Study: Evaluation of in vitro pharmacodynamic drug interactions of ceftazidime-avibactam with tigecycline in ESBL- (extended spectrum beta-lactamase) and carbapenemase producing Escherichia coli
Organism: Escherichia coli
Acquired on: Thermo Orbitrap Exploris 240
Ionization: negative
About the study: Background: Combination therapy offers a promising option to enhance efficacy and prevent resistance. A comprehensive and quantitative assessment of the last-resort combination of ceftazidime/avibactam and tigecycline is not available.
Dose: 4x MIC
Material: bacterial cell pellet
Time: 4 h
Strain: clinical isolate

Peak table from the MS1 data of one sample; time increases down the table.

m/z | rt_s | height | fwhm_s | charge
229.181 | 91 | 1.9e5 | 6 | -
345.102 | 91 | 1.3e5 | 3 | -
469.365 | 91 | 1.2e5 | 5 | -
455.175 | 91 | 7.6e4 | 2 | -
236.096 | 92 | 7.2e5 | 4 | -
239.129 | 92 | 5.0e5 | 5 | 1
85.949 | 92 | 4.8e5 | 4 | -
295.155 | 92 | 3.4e5 | 4 | -
777.555 | 92 | 1.8e5 | 4 | -
86.061 | 92 | 1.8e5 | 3 | -
743.487 | 92 | 1.8e5 | 4 | -
177.092 | 92 | 1.7e5 | 3 | -
829.520 | 92 | 1.5e5 | 4 | -
387.149 | 92 | 1.0e5 | 4 | -
353.217 | 92 | 9.7e4 | 8 | -
61.018 | 92 | 2.1e6 | 4 | -
83.058 | 92 | 2.0e6 | 3 | -
761.534 | 92 | 1.3e6 | 5 | 1
83.170 | 92 | 6.3e5 | 4 | -
185.119 | 92 | 6.2e5 | 6 | -
83.058 | 92 | 3.7e5 | 4 | -
80.055 | 92 | 3.5e5 | 4 | -
82.835 | 92 | 3.2e5 | 4 | -
771.518 | 92 | 2.7e5 | 4 | -
787.549 | 92 | 2.3e5 | 4 | 1
136.991 | 92 | 1.7e5 | 22 | -
285.207 | 92 | 1.2e5 | 7 | -
747.233 | 92 | 1.1e5 | 3 | -
298.130 | 92 | 1.1e5 | 24 | -
271.119 | 92 | 9.8e4 | 5 | -
99.020 | 93 | 1.5e6 | 2 | -
79.944 | 93 | 1.4e6 | 4 | -
69.010 | 93 | 1.3e6 | 3 | -
68.014 | 93 | 1.2e6 | 3 | -
100.999 | 93 | 1.0e6 | 4 | -
115.077 | 93 | 1.0e6 | 4 | -
717.471 | 93 | 6.9e5 | 5 | 1
66.018 | 93 | 5.4e5 | 3 | -
95.025 | 93 | 5.0e5 | 3 | -
84.029 | 93 | 4.4e5 | 2 | -
144.057 | 93 | 3.3e5 | 3 | -
137.036 | 93 | 3.1e5 | 3 | -
115.015 | 93 | 3.0e5 | 4 | -
79.943 | 93 | 3.0e5 | 5 | -
182.047 | 93 | 2.9e5 | 3 | -
185.083 | 93 | 2.7e5 | 5 | -
164.047 | 93 | 2.7e5 | 3 | -
135.020 | 93 | 2.5e5 | 3 | -
64.007 | 93 | 2.5e5 | 3 | -
707.487 | 93 | 2.4e5 | 3 | -
731.487 | 93 | 2.3e5 | 4 | -
187.075 | 93 | 2.2e5 | 5 | -
85.004 | 93 | 1.9e5 | 6 | -
74.025 | 93 | 1.7e5 | 7 | -
355.195 | 93 | 1.5e5 | 7 | -
700.988 | 93 | 1.4e5 | 11 | -
141.092 | 93 | 1.3e5 | 6 | -
747.794 | 93 | 1.2e5 | 3 | -
186.882 | 93 | 1.0e5 | 3 | -
185.058 | 93 | 9.7e4 | 15 | -
91.030 | 94 | 2.0e6 | 3 | -
130.041 | 94 | 1.8e6 | 2 | -
66.010 | 94 | 1.8e6 | 2 | -
118.041 | 94 | 1.6e6 | 2 | -
120.057 | 94 | 1.6e6 | 2 | -
132.057 | 94 | 1.5e6 | 2 | -
67.030 | 94 | 1.5e6 | 2 | -
157.052 | 94 | 1.4e6 | 3 | -
121.052 | 94 | 1.4e6 | 2 | -
163.063 | 94 | 1.3e6 | 2 | -
124.052 | 94 | 1.3e6 | 3 | -
255.124 | 94 | 1.3e6 | 4 | 1
108.020 | 94 | 1.3e6 | 4 | -
172.063 | 94 | 1.2e6 | 3 | -
122.036 | 94 | 1.2e6 | 2 | -
65.999 | 94 | 1.1e6 | 2 | -
147.068 | 94 | 1.1e6 | 2 | -
691.455 | 94 | 1.1e6 | 4 | 1
116.026 | 94 | 8.8e5 | 2 | -
159.068 | 94 | 8.8e5 | 3 | -
759.518 | 94 | 8.5e5 | 5 | 1
134.036 | 94 | 7.5e5 | 2 | -
104.026 | 94 | 7.5e5 | 2 | -
117.021 | 94 | 6.8e5 | 2 | -
82.030 | 94 | 6.7e5 | 2 | -
148.052 | 94 | 6.4e5 | 2 | -
105.046 | 94 | 5.9e5 | 2 | -
225.090 | 94 | 5.8e5 | 3 | -
79.030 | 94 | 5.7e5 | 3 | -
198.079 | 94 | 5.7e5 | 3 | -
158.047 | 94 | 5.5e5 | 2 | -
149.047 | 94 | 5.4e5 | 2 | -
136.052 | 94 | 5.3e5 | 2 | -
110.036 | 94 | 5.0e5 | 2 | -
121.028 | 94 | 5.0e5 | 3 | -
138.067 | 94 | 4.6e5 | 4 | -
134.060 | 94 | 4.6e5 | 2 | -
147.031 | 94 | 4.5e5 | 4 | -
143.036 | 94 | 4.5e5 | 2 | -
120.020 | 94 | 4.5e5 | 2 | -
134.073 | 94 | 4.2e5 | 4 | -
665.440 | 94 | 3.7e5 | 3 | 1
146.073 | 94 | 3.6e5 | 2 | -
845.657 | 94 | 3.5e5 | 3 | 1
93.010 | 94 | 3.4e5 | 2 | -
705.471 | 94 | 3.2e5 | 4 | -
173.047 | 94 | 3.1e5 | 4 | -
277.145 | 94 | 3.1e5 | 5 | -
135.068 | 94 | 2.9e5 | 3 | -
119.036 | 94 | 2.9e5 | 3 | -
159.031 | 94 | 2.9e5 | 2 | -
341.180 | 94 | 2.8e5 | 4 | -
279.160 | 94 | 2.8e5 | 4 | -
190.074 | 94 | 2.8e5 | 2 | -
108.057 | 94 | 2.5e5 | 3 | -
162.079 | 94 | 2.4e5 | 5 | -
148.063 | 94 | 2.3e5 | 3 | -
86.000 | 94 | 1.6e5 | 19 | -
75.009 | 94 | 1.6e5 | 20 | -
193.087 | 94 | 1.6e5 | 3 | -
235.098 | 94 | 1.5e5 | 4 | -
719.748 | 94 | 8.3e4 | 3 | -
61.995 | 94 | 8.1e4 | 19 | -
201.000 | 94 | 8.9e5 | 3 | -
273.134 | 94 | 4.1e5 | 4 | -
763.512 | 94 | 3.4e5 | 3 | 1
735.482 | 94 | 2.7e5 | 4 | -
327.164 | 94 | 2.3e5 | 2 | -
241.968 | 94 | 8.8e4 | 4 | -
269.140 | 95 | 2.0e6 | 2 | 1
459.206 | 95 | 1.0e6 | 2 | -
101.025 | 95 | 3.3e5 | 4 | -
285.135 | 95 | 2.9e5 | 3 | -
72.993 | 95 | 2.1e5 | 4 | -
116.080 | 95 | 1.7e5 | 5 | -
686.476 | 96 | 1.9e6 | 2 | 1
200.093 | 96 | 1.9e6 | 2 | -
660.461 | 96 | 1.9e6 | 2 | 1
434.760 | 96 | 1.9e6 | 2 | 2
163.040 | 96 | 1.9e6 | 2 | -
173.119 | 96 | 1.8e6 | 3 | -
420.745 | 96 | 1.7e6 | 2 | 2
277.123 | 96 | 1.6e6 | 2 | -
203.869 | 96 | 1.6e6 | 2 | -
728.523 | 96 | 1.5e6 | 2 | 1
181.018 | 96 | 1.5e6 | 2 | -
371.118 | 96 | 1.5e6 | 2 | -
187.134 | 96 | 1.5e6 | 2 | -
205.867 | 96 | 1.4e6 | 2 | -
227.129 | 96 | 1.3e6 | 2 | -
196.972 | 96 | 1.2e6 | 2 | -
85.030 | 96 | 1.2e6 | 2 | -
130.931 | 96 | 1.1e6 | 2 | -
311.187 | 96 | 1.1e6 | 2 | -
149.945 | 96 | 1.1e6 | 3 | -
125.900 | 96 | 1.1e6 | 4 | -
183.103 | 96 | 1.1e6 | 2 | -
206.960 | 96 | 1.1e6 | 2 | -
228.161 | 96 | 1.0e6 | 2 | -
421.753 | 96 | 1.0e6 | 2 | 2
163.077 | 96 | 9.8e5 | 2 | -
495.273 | 96 | 9.5e5 | 2 | -
266.075 | 96 | 8.8e5 | 2 | -
125.899 | 96 | 8.7e5 | 3 | -
216.995 | 96 | 8.6e5 | 2 | -
844.510 | 96 | 8.4e5 | 2 | 1
169.087 | 96 | 8.2e5 | 2 | -
700.491 | 96 | 8.2e5 | 2 | 1
842.495 | 96 | 7.8e5 | 2 | 1
259.109 | 96 | 7.6e5 | 2 | -
156.103 | 96 | 7.2e5 | 2 | -
221.131 | 96 | 7.1e5 | 2 | -
634.445 | 96 | 7.1e5 | 2 | 1
691.512 | 96 | 7.0e5 | 2 | 1
251.060 | 96 | 6.4e5 | 2 | -
201.150 | 96 | 6.4e5 | 3 | -
870.526 | 96 | 6.3e5 | 2 | 1
257.140 | 96 | 6.0e5 | 2 | -
199.098 | 96 | 5.9e5 | 2 | -
213.113 | 96 | 5.9e5 | 2 | -
730.540 | 96 | 5.5e5 | 2 | 1
79.615 | 96 | 5.3e5 | 2 | -
205.087 | 96 | 5.2e5 | 2 | -
159.103 | 96 | 5.0e5 | 2 | -
207.012 | 96 | 4.8e5 | 4 | -
433.753 | 96 | 4.7e5 | 2 | -
127.898 | 96 | 4.5e5 | 4 | -
676.492 | 96 | 4.5e5 | 2 | -
674.476 | 96 | 4.3e5 | 2 | 1
353.198 | 96 | 4.2e5 | 2 | -
208.958 | 96 | 4.2e5 | 2 | -
211.098 | 96 | 4.0e5 | 2 | -
275.140 | 96 | 3.8e5 | 2 | -
76.611 | 96 | 3.8e5 | 2 | -
155.072 | 96 | 3.7e5 | 2 | -
91.055 | 96 | 3.6e5 | 2 | -
229.145 | 96 | 3.6e5 | 3 | -
241.145 | 96 | 3.5e5 | 12 | -
79.391 | 96 | 3.2e5 | 2 | -
241.031 | 96 | 3.2e5 | 2 | -
105.955 | 96 | 3.2e5 | 3 | -
211.134 | 96 | 3.0e5 | 6 | -
201.113 | 96 | 2.9e5 | 3 | -
215.129 | 96 | 2.9e5 | 2 | -
203.940 | 96 | 2.9e5 | 2 | -
267.091 | 96 | 2.9e5 | 2 | -
243.160 | 96 | 2.8e5 | 4 | -
237.113 | 96 | 2.8e5 | 3 | -
325.166 | 96 | 2.8e5 | 2 | -
183.139 | 96 | 2.7e5 | 5 | -
217.145 | 96 | 2.6e5 | 2 | -
143.072 | 96 | 2.5e5 | 6 | -
299.162 | 96 | 2.5e5 | 4 | -
275.011 | 96 | 2.4e5 | 2 | -
427.753 | 96 | 2.4e5 | 2 | -
410.240 | 96 | 2.4e5 | 2 | -
507.274 | 96 | 2.4e5 | 2 | -
225.150 | 96 | 2.3e5 | 3 | -
712.492 | 96 | 2.2e5 | 2 | -
171.958 | 96 | 2.2e5 | 3 | -
239.970 | 96 | 2.1e5 | 2 | -
340.119 | 96 | 2.0e5 | 2 | -
197.119 | 96 | 2.0e5 | 3 | -
215.093 | 96 | 1.9e5 | 4 | -
329.234 | 96 | 1.8e5 | 2 | -
243.124 | 96 | 1.8e5 | 4 | -
205.938 | 96 | 1.7e5 | 4 | -
203.129 | 96 | 1.7e5 | 2 | -
71.014 | 96 | 1.5e5 | 7 | -
245.140 | 96 | 1.5e5 | 6 | -
68.025 | 96 | 1.3e5 | 4 | -
127.077 | 96 | 1.3e5 | 4 | -
740.524 | 96 | 1.3e5 | 2 | -
303.766 | 96 | 1.9e6 | 2 | -
225.796 | 96 | 1.6e6 | 3 | -
464.279 | 96 | 1.6e6 | 4 | -
236.879 | 96 | 1.5e6 | 2 | -
238.878 | 96 | 1.4e6 | 2 | -
216.830 | 96 | 1.3e6 | 2 | -
301.768 | 96 | 1.3e6 | 2 | -
169.098 | 96 | 1.3e6 | 2 | -
316.727 | 96 | 1.1e6 | 2 | -
305.763 | 96 | 1.1e6 | 2 | -
325.120 | 96 | 8.4e5 | 2 | -
157.087 | 96 | 7.7e5 | 3 | -
103.957 | 96 | 7.0e5 | 3 | -
199.109 | 96 | 6.9e5 | 2 | -
245.845 | 96 | 4.7e5 | 2 | -
227.794 | 96 | 4.2e5 | 2 | -
247.843 | 96 | 3.9e5 | 2 | -
307.761 | 96 | 3.3e5 | 2 | -
180.957 | 96 | 3.1e5 | 2 | -
271.888 | 96 | 2.6e5 | 2 | -
207.866 | 96 | 1.9e5 | 2 | -
233.093 | 97 | 4.9e5 | 2 | -
134.866 | 97 | 3.4e5 | 56 | -
241.083 | 97 | 2.7e5 | 2 | -
584.273 | 97 | 2.0e5 | 7 | 1
155.083 | 97 | 2.0e5 | 2 | -
87.045 | 97 | 5.5e5 | 15 | -
185.093 | 97 | 1.5e5 | 2 | -
153.067 | 97 | 1.4e5 | 2 | -
158.871 | 97 | 1.3e5 | 7 | -
424.248 | 98 | 4.5e5 | 6 | 1
319.130 | 98 | 1.1e5 | 4 | -
412.319 | 98 | 1.0e5 | 5 | -
109.041 | 99 | 1.3e6 | 2 | -
132.057 | 99 | 7.2e5 | 2 | -
145.052 | 99 | 7.1e5 | 2 | -
124.052 | 99 | 6.4e5 | 2 | -
107.036 | 99 | 6.2e5 | 2 | -
130.041 | 99 | 4.6e5 | 2 | -
118.041 | 99 | 4.3e5 | 2 | -
120.057 | 99 | 4.3e5 | 2 | -
157.052 | 99 | 3.6e5 | 4 | -
82.030 | 99 | 3.6e5 | 2 | -
159.068 | 99 | 3.5e5 | 5 | -
186.079 | 99 | 2.9e5 | 4 | -
105.046 | 99 | 2.8e5 | 2 | -
136.052 | 99 | 2.6e5 | 2 | -
163.063 | 99 | 2.5e5 | 5 | -
150.067 | 99 | 2.3e5 | 3 | -
97.041 | 99 | 2.1e5 | 4 | -
146.073 | 99 | 1.4e5 | 3 | -
108.057 | 99 | 1.2e5 | 4 | -
81.046 | 99 | 1.1e5 | 3 | -
229.156 | 99 | 7.6e4 | 3 | -
285.113 | 99 | 1.8e5 | 3 | -
137.025 | 99 | 1.0e5 | 4 | -
196.071 | 99 | 9.1e4 | 4 | -
65.015 | 100 | 1.8e6 | 6 | -
155.002 | 100 | 6.2e5 | 8 | -
93.035 | 100 | 2.8e5 | 6 | -
247.059 | 100 | 1.3e5 | 6 | -
163.908 | 100 | 1.1e5 | 4 | -
335.117 | 100 | 8.3e4 | 6 | -
171.068 | 101 | 4.9e5 | 4 | -
175.063 | 101 | 1.6e5 | 4 | -
210.079 | 101 | 1.4e5 | 4 | -
162.068 | 101 | 1.4e5 | 5 | -
212.094 | 101 | 1.4e5 | 3 | -
239.105 | 101 | 1.2e5 | 3 | -
185.083 | 101 | 9.4e4 | 6 | -
204.935 | 101 | 9.1e4 | 6 | -
196.063 | 101 | 9.1e4 | 3 | -
156.057 | 101 | 8.6e4 | 5 | -
224.094 | 101 | 8.6e4 | 6 | -
131.036 | 101 | 8.3e4 | 2 | -
216.089 | 101 | 8.1e4 | 3 | -
252.101 | 101 | 7.9e4 | 4 | -
163.040 | 101 | 1.3e6 | 5 | 1
179.038 | 101 | 1.9e5 | 10 | -
186.114 | 102 | 3.2e5 | 5 | -
112.017 | 102 | 3.2e5 | 2 | -
91.055 | 102 | 2.6e5 | 5 | -
136.892 | 102 | 1.6e5 | 10 | -
245.029 | 102 | 5.0e5 | 3 | -
134.895 | 102 | 4.7e5 | 20 | -
133.992 | 102 | 2.1e5 | 4 | -
219.078 | 102 | 9.9e4 | 6 | -
261.003 | 103 | 2.2e5 | 2 | -
193.023 | 103 | 1.5e5 | 4 | -
208.919 | 103 | 1.1e5 | 3 | -
188.952 | 103 | 1.0e5 | 4 | -
190.949 | 103 | 9.5e4 | 4 | -
160.936 | 103 | 9.1e4 | 24 | -
328.169 | 103 | 8.4e4 | 6 | -
153.023 | 103 | 7.6e4 | 2 | -
167.837 | 104 | 1.1e6 | 9 | -
173.829 | 104 | 1.6e5 | 38 | -
109.041 | 104 | 5.7e5 | 3 | -
107.036 | 104 | 3.1e5 | 3 | -
107.045 | 104 | 3.0e5 | 4 | -
145.052 | 104 | 2.3e5 | 3 | -
132.057 | 104 | 2.2e5 | 3 | -
120.057 | 104 | 1.8e5 | 3 | -
133.052 | 104 | 1.5e5 | 3 | -
131.037 | 104 | 1.2e5 | 3 | -
105.046 | 104 | 1.2e5 | 3 | -
61.018 | 105 | 2.2e6 | 4 | -
285.146 | 105 | 1.5e5 | 7 | -
61.018 | 106 | 2.2e6 | 4 | -
145.087 | 106 | 9.2e4 | 14 | -
180.034 | 106 | 2.6e5 | 4 | -
155.874 | 107 | 2.6e5 | 4 | -
157.872 | 108 | 9.7e4 | 3 | -
181.018 | 109 | 8.9e4 | 4 | -
61.018 | 109 | 2.1e6 | 2 | -
136.863 | 109 | 2.8e5 | 11 | -
233.105 | 110 | 2.6e5 | 5 | 1
107.036 | 110 | 2.3e5 | 4 | -
171.068 | 110 | 2.3e5 | 2 | -
107.045 | 110 | 2.1e5 | 4 | -
186.079 | 110 | 2.0e5 | 3 | -
157.052 | 110 | 1.9e5 | 4 | -
132.057 | 110 | 1.7e5 | 7 | -
159.068 | 110 | 1.5e5 | 4 | -
133.052 | 110 | 1.3e5 | 7 | -
194.974 | 110 | 1.2e5 | 4 | -
198.079 | 110 | 1.2e5 | 2 | -
131.036 | 110 | 1.0e5 | 3 | -
121.052 | 110 | 9.3e4 | 4 | -
210.079 | 110 | 8.2e4 | 4 | -
175.063 | 110 | 7.8e4 | 2 | -
61.018 | 111 | 2.2e6 | 6 | -
141.017 | 111 | 1.4e6 | 6 | -
166.051 | 111 | 1.5e5 | 8 | -
171.012 | 112 | 2.2e5 | 4 | -
267.092 | 112 | 1.5e5 | 6 | -
271.167 | 112 | 1.1e5 | 7 | -
253.218 | 112 | 7.1e5 | 104 | -
263.044 | 112 | 1.6e5 | 4 | -
100.934 | 112 | 1.1e5 | 7 | -
203.035 | 113 | 1.2e6 | 3 | 1
132.868 | 113 | 1.2e6 | 15 | -
134.865 | 113 | 5.6e5 | 67 | -
156.991 | 113 | 3.4e5 | 141 | -
136.863 | 113 | 3.0e5 | 6 | -
141.017 | 114 | 1.6e6 | 4 | -
202.027 | 114 | 2.4e5 | 4 | 1
111.020 | 114 | 7.2e5 | 16 | -
214.145 | 115 | 1.0e5 | 8 | -
329.153 | 116 | 1.5e5 | 58 | 1
61.018 | 116 | 2.2e6 | 3 | -
342.240 | 116 | 8.8e5 | 8 | 1
378.217 | 116 | 4.9e5 | 8 | 1
112.986 | 116 | 1.0e5 | 198 | -
167.837 | 117 | 9.7e5 | 4 | -
405.236 | 117 | 4.1e5 | 8 | 1
208.935 | 117 | 2.4e5 | 50 | -
254.221 | 117 | 1.4e5 | 68 | -
286.912 | 117 | 1.0e5 | 56 | -
232.925 | 118 | 1.2e5 | 58 | -
210.932 | 119 | 9.8e4 | 41 | -
145.052 | 119 | 9.2e4 | 3 | -
147.012 | 120 | 9.1e4 | 6 | -
73.030 | 121 | 1.6e6 | 6 | -
341.192 | 121 | 7.9e4 | 42 | -
376.165 | 121 | 3.4e5 | 40 | -
141.017 | 122 | 1.6e6 | 14 | -
